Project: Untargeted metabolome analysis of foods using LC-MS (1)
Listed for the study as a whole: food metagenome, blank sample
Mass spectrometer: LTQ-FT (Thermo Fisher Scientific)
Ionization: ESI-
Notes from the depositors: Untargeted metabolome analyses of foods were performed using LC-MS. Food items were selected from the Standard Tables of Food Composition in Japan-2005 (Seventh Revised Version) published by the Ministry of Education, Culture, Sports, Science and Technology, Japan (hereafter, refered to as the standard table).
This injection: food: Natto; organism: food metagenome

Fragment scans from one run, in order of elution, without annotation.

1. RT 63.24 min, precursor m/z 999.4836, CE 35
m (10 to 30%): 747.614 915.686 916.612
s (over 30%): 569.340 731.435 795.495 896.713 926.546 929.768 942.787 950.701 964.246 979.659 983.031

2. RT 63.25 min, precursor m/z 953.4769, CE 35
m (10 to 30%): 465.293 470.534 471.496 538.393 627.635 629.532 745.751 808.472 893.456
s (over 30%): 628.451 746.604 892.473 936.439 937.514

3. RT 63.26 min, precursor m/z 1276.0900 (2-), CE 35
m (10 to 30%): 865.474 925.501 968.456 1009.350 1044.605 1087.478 1095.596 1215.680 1232.509 1234.566
s (over 30%): 1026.607 1027.513 1045.582 1233.541

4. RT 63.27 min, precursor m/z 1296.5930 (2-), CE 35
m (10 to 30%): 861.495 1163.241 1231.947 1267.071 1276.389 1768.772 1954.473 1990.473 1995.906
s (over 30%): 1150.647 1254.674 1279.762 1280.367 1280.969

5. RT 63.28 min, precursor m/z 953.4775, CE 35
m (10 to 30%): 470.455 537.421 538.441 539.624 610.373 627.457 629.495 747.524 893.505
s (over 30%): 628.463 746.448 892.455 936.460 937.492

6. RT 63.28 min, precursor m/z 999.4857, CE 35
w (up to 10%): 541.482 813.101 823.607 992.170
m (10 to 30%): 352.353 378.065 585.453 660.813 731.598 821.231 971.513
s (over 30%): 569.476 957.567 983.434

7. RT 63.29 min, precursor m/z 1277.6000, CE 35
m (10 to 30%): 969.490 970.519 1010.522 1012.533 1027.527 1087.740 1088.582 1096.512 1216.559 1233.764
s (over 30%): 1028.560 1046.611 1234.609 1235.557

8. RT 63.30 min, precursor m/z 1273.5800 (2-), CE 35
m (10 to 30%): 863.390 881.473 923.478 1007.519 1009.339 1061.538 1067.500 1093.537 1213.455
s (over 30%): 967.481 1025.474 1043.491 1085.552 1231.528

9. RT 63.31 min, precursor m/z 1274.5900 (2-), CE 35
m (10 to 30%): 863.494 923.402 967.473 1007.488 1008.960 1044.528 1067.571 1085.372 1093.429
s (over 30%): 1025.538 1026.503 1043.475 1231.537 1232.609

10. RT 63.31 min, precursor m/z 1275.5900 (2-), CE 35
m (10 to 30%): 924.549 968.487 1008.533 1027.564 1062.610 1068.506 1086.562 1093.681 1231.470
s (over 30%): 1026.470 1044.581 1232.565 1233.677 1973.862

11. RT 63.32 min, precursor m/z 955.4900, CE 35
m (10 to 30%): 465.387 523.528 538.501 628.435 629.450 747.395 809.532 893.625
s (over 30%): 471.535 539.567 746.401 892.520 936.493 937.462

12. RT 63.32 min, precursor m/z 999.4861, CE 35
m (10 to 30%): 431.496 576.039 600.684 611.359 706.896 731.314 863.814 900.738 956.574 957.769 959.622
s (over 30%): 569.230 585.478 983.313

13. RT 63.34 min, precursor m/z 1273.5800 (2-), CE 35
m (10 to 30%): 863.482 881.406 1007.526 1009.452 1051.397 1061.645 1067.435 1093.508
s (over 30%): 923.558 967.439 1025.529 1043.613 1085.508 1231.516

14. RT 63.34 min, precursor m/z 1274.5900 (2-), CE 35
m (10 to 30%): 923.511 967.423 968.485 1026.624 1044.484 1061.576 1067.453 1085.438 1213.481
s (over 30%): 1025.548 1043.447 1093.397 1231.562 1232.632

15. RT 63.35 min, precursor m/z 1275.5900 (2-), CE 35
m (10 to 30%): 924.485 968.439 1010.439 1025.573 1027.699 1068.518 1214.589
s (over 30%): 1026.479 1044.512 1086.473 1094.562 1231.795 1232.540 1233.518

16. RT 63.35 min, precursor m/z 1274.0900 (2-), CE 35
m (10 to 30%): 863.329 881.532 1007.441 1009.413 1026.569 1085.417 1093.477 1232.569
s (over 30%): 923.406 967.478 1025.483 1043.495 1231.579 1943.509

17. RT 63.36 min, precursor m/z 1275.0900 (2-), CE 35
m (10 to 30%): 882.621 924.548 968.480 1010.400 1025.505 1043.491 1062.616 1094.545 1231.690 1233.379
s (over 30%): 1026.559 1044.614 1086.416 1232.528

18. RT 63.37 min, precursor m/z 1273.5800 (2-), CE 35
w (up to 10%): 1213.571
m (10 to 30%): 863.414 881.447 923.535 1007.502 1009.398 1051.458 1067.537 1085.464 1093.442
s (over 30%): 967.490 1025.587 1043.479 1231.624

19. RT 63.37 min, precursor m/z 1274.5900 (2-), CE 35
m (10 to 30%): 881.406 1007.399 1044.565 1067.483 1085.410 1086.373
s (over 30%): 923.509 967.463 1025.447 1026.522 1043.490 1093.343 1231.554 1232.599

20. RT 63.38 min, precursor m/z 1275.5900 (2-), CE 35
m (10 to 30%): 924.503 968.571 1009.594 1025.487 1027.439 1045.633 1214.488
s (over 30%): 1026.476 1044.554 1086.581 1094.560 1231.942 1232.552 1233.557

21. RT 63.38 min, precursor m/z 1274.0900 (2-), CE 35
w (up to 10%): 1061.544
m (10 to 30%): 863.542 881.478 923.463 967.535 1007.473 1009.256 1067.427 1085.424 1093.453 1232.630
s (over 30%): 1025.486 1043.524 1231.542

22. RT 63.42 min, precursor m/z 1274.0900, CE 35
m (10 to 30%): 863.561 881.548 923.651 989.490 1007.533 1009.255 1067.507 1085.506 1232.607
s (over 30%): 967.452 1025.515 1043.478 1093.407 1231.520

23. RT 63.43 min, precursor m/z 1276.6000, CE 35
m (10 to 30%): 925.473 968.666 969.507 1009.540 1011.477 1026.771 1044.572 1069.527 1087.526 1095.478 1234.516
s (over 30%): 1027.561 1045.533 1233.534

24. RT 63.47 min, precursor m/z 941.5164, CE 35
m (10 to 30%): 457.543 524.667 597.394 614.544 777.614 879.380
s (over 30%): 425.514 437.533 525.590 615.530 733.473 795.597 922.525 923.570

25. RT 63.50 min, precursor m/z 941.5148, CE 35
m (10 to 30%): 457.386 524.428 597.446 777.707 795.017 795.618 922.386
s (over 30%): 425.442 437.505 525.540 615.453 733.566 879.579 923.528

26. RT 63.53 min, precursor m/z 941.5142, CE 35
m (10 to 30%): 455.328 457.382 597.451 732.742 733.521 794.530 878.762
s (over 30%): 425.504 525.436 615.501 795.495 879.592 922.523 923.505

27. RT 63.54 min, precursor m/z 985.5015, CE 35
m (10 to 30%): 487.267 571.377 647.482 688.491 743.660 792.634 887.885 895.940 948.065 957.528
s (over 30%): 942.773 943.574 968.893 969.497

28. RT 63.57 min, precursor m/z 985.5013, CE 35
m (10 to 30%): 571.470 610.464 687.541 774.502 811.477 858.566 899.386 925.525 956.676 957.642 972.164
s (over 30%): 942.620 943.479 969.482

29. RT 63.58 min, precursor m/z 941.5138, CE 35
m (10 to 30%): 426.471 457.478 616.446 880.615
s (over 30%): 425.461 437.430 525.372 597.419 615.475 733.503 795.492 879.504 923.524 924.509

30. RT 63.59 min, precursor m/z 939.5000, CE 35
w (up to 10%): 323.303 749.541
m (10 to 30%): 435.474 455.541 595.363 731.512 877.513
s (over 30%): 523.467 613.523 793.547 921.500

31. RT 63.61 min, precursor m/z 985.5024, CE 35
m (10 to 30%): 526.572 554.543 616.969 648.596 677.215 796.527 927.068 942.774 966.750 967.710
s (over 30%): 687.844 941.726 955.306 968.741

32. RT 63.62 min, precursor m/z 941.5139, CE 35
m (10 to 30%): 457.463 795.459 796.460
s (over 30%): 425.464 426.455 437.415 525.456 597.419 615.463 616.441 733.454 879.569 923.488 924.510

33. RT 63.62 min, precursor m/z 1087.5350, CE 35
m (10 to 30%): 654.524 671.488 803.348 918.497 922.603 939.354 953.884 1000.588 1025.803 1032.512 1042.593
s (over 30%): 1043.756 1068.764 1069.625

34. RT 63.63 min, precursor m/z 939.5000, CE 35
w (up to 10%): 514.584 633.537 894.475 908.573
m (10 to 30%): 595.399 731.558 793.462 920.604
s (over 30%): 455.410 523.549 613.385 877.526 921.577

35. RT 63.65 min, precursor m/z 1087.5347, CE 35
m (10 to 30%): 558.529 895.649 924.358 940.667 945.463 1065.970
s (over 30%): 725.284 769.365 1043.531 1051.132 1056.715 1065.206 1069.139 1069.896

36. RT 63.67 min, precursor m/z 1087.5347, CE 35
m (10 to 30%): 760.941 874.411 894.447 925.608 944.573 995.177 1043.565 1044.521 1057.051 1057.851 1064.427 1066.103 1074.675
s (over 30%): 1070.150

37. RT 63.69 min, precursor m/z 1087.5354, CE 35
m (10 to 30%): 503.555 597.561 933.552 943.531 1024.718 1068.735
s (over 30%): 655.636 945.578 964.570 965.483 1043.657 1057.058 1065.388 1069.551

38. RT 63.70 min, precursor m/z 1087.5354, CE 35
m (10 to 30%): 632.360 702.800 730.720 748.758 879.556 940.877 964.523 974.731 1036.662 1052.432 1054.811 1065.479
s (over 30%): 1044.452 1070.576

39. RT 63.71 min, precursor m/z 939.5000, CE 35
w (up to 10%): 435.523 465.286 551.492 631.482 749.567 894.337
m (10 to 30%): 455.390 595.428 793.576
s (over 30%): 523.441 613.477 731.342 877.460 921.517

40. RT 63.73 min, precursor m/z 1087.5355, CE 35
m (10 to 30%): 626.352 658.503 712.490 718.445 879.457 940.665 986.781 1026.563 1062.154
s (over 30%): 832.447 1044.672 1057.683 1068.915 1070.582

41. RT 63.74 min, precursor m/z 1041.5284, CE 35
w (up to 10%): 751.685
m (10 to 30%): 437.319 457.354 697.184 733.542 833.386 895.556 1022.742
s (over 30%): 625.520 715.523 879.568 923.518 979.546 1023.549

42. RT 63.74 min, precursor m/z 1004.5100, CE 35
m (10 to 30%): 648.166 733.919 830.264 838.429 854.654 942.760 959.890 973.753 986.774
s (over 30%): 570.396 941.572 960.686 982.122 986.157

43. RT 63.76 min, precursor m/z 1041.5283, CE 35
w (up to 10%): 457.485 833.773 979.003
m (10 to 30%): 437.406 625.578 751.466 879.465 923.542
s (over 30%): 697.471 715.478 733.517 895.458 979.608 1023.519

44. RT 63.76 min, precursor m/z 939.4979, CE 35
m (10 to 30%): 455.385 465.429 524.529 595.398 614.535 793.453
s (over 30%): 523.448 613.470 731.503 732.497 877.466 878.501 921.522 922.455

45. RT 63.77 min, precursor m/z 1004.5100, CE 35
w (up to 10%): 571.044 808.688 898.434
m (10 to 30%): 552.535 863.732 958.608 959.717 960.370 965.185 967.636 974.540
s (over 30%): 941.469 973.577 986.505

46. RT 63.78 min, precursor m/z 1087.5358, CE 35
m (10 to 30%): 548.819 552.284 642.462 830.272 959.696 1027.264 1059.458
s (over 30%): 672.823 1044.556 1053.604 1063.143 1067.686 1070.394 1071.515

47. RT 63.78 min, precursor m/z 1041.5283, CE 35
w (up to 10%): 879.656 979.661
m (10 to 30%): 458.495 626.454 698.302 716.507 734.575 880.414 896.482 937.634 998.774 1023.905
s (over 30%): 980.513 1024.592

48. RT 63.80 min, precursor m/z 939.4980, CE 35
m (10 to 30%): 455.464 595.395 614.457 732.522 793.497 794.531 878.539
s (over 30%): 465.388 523.463 613.489 731.417 877.544 921.454 922.496

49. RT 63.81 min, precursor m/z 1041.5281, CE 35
m (10 to 30%): 557.451 697.313 833.530 941.655 997.636
s (over 30%): 457.506 625.626 715.547 733.614 879.479 895.496 923.621 979.481 1023.602

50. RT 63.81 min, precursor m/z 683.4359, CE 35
w (up to 10%): 323.335 341.386
s (over 30%): 665.513

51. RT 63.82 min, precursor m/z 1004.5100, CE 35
m (10 to 30%): 748.638 814.672 864.582 967.706 971.887 982.282
s (over 30%): 850.425 899.934 941.078 941.747 959.740 960.454 973.651 986.600

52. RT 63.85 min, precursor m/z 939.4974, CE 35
m (10 to 30%): 437.460 455.450 524.488 595.305 614.522 793.508 878.601
s (over 30%): 465.420 523.531 613.485 731.370 877.527 921.428 922.500

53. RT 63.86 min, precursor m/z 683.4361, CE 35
w (up to 10%): 323.351 341.383
s (over 30%): 665.468

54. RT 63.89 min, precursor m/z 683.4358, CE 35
w (up to 10%): 323.260 341.394
s (over 30%): 665.441

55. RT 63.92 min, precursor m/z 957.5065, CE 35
w (up to 10%): 481.204 777.528
m (10 to 30%): 437.476 457.522 630.481 733.440 894.584 895.585 938.488
s (over 30%): 525.531 597.491 615.451 795.397 939.446

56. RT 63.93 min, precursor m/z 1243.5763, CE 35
m (10 to 30%): 863.446 871.476 907.367 949.376 1031.554 1055.558 1183.568
s (over 30%): 923.499 967.422 995.530 1009.415 1013.592 1093.464 1201.659

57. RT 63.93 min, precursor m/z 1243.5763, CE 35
m (10 to 30%): 871.426 923.487 996.495 1010.273 1055.542 1094.493
s (over 30%): 967.472 968.448 995.518 1009.270 1013.411 1093.568 1201.477 1202.551

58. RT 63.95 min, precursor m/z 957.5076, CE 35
w (up to 10%): 751.508 777.605 857.643
m (10 to 30%): 437.503 457.437 633.560 733.366 895.536 938.421
s (over 30%): 525.570 597.472 615.384 795.473 939.517

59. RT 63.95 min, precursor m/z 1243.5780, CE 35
m (10 to 30%): 863.503 871.579 923.446 925.487 949.443 959.447 1031.558 1055.487
s (over 30%): 967.517 995.500 1009.378 1013.488 1093.476 1201.608

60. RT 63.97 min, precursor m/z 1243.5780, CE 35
m (10 to 30%): 871.502 1010.411 1014.589 1055.432 1094.531
s (over 30%): 923.396 967.421 968.430 995.551 1009.307 1013.584 1093.468 1201.481 1202.593
